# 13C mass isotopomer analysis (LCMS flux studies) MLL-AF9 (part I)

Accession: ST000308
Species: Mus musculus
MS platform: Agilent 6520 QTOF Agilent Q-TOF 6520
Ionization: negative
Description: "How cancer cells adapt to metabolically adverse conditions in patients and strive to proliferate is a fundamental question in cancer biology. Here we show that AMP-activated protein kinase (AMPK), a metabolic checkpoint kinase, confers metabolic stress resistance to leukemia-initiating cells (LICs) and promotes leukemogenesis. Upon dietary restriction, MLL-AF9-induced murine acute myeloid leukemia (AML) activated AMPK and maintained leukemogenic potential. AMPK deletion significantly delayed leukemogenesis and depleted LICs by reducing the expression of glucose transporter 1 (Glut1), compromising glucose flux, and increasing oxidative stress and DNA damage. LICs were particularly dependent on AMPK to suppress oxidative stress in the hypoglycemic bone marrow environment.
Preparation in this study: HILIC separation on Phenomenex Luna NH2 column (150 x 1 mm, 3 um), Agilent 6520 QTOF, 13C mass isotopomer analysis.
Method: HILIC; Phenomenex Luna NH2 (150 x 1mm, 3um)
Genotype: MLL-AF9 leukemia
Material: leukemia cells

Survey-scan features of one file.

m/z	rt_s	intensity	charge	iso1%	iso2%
308.074	1004	1.6e3	-	-	-
365.057	1004	1.5e3	-	-	-
366.062	1004	1.2e3	-	-	-
304.081	1005	2.1e3	-	-	-
435.980	1005	2.1e3	-	-	-
384.029	1005	1.5e3	-	-	-
422.012	1005	1.5e3	-	-	-
489.272	1005	1.4e3	-	-	-
400.007	1005	1.3e3	-	-	-
249.033	1006	2.8e3	-	-	-
171.137	1006	1.2e3	-	-	-
246.061	1008	2.0e3	-	-	-
207.069	1008	1.7e3	-	-	-
195.810	1010	2.1e3	-	-	-
372.970	1011	4.5e3	1	25	-
262.056	1011	1.8e3	-	-	-
175.035	1012	3.6e3	-	-	-
412.082	1012	2.7e3	-	-	-
781.327	1012	1.7e3	2	74	-
85.029	1013	4.4e3	-	-	-
425.090	1013	3.5e3	-	-	-
144.867	1013	3.3e3	-	-	-
413.082	1013	2.7e3	1	20	-
131.024	1013	2.1e3	-	-	-
86.033	1013	1.3e3	-	-	-
195.032	1014	5.0e3	-	-	-
87.009	1014	4.5e3	-	-	-
119.034	1014	3.2e3	-	-	-
154.997	1014	2.3e3	-	-	-
705.991	1014	1.7e3	-	-	-
148.032	1014	1.5e3	-	-	-
283.266	1014	1.4e3	-	-	-
319.080	1014	1.3e3	-	-	-
410.082	1015	2.9e3	-	-	-
130.022	1015	2.8e3	-	-	-
299.004	1015	2.4e3	-	-	-
374.977	1015	1.9e3	-	-	-
67.018	1015	1.4e3	-	-	-
427.097	1015	1.2e3	-	-	-
192.957	1017	1.7e3	-	-	-
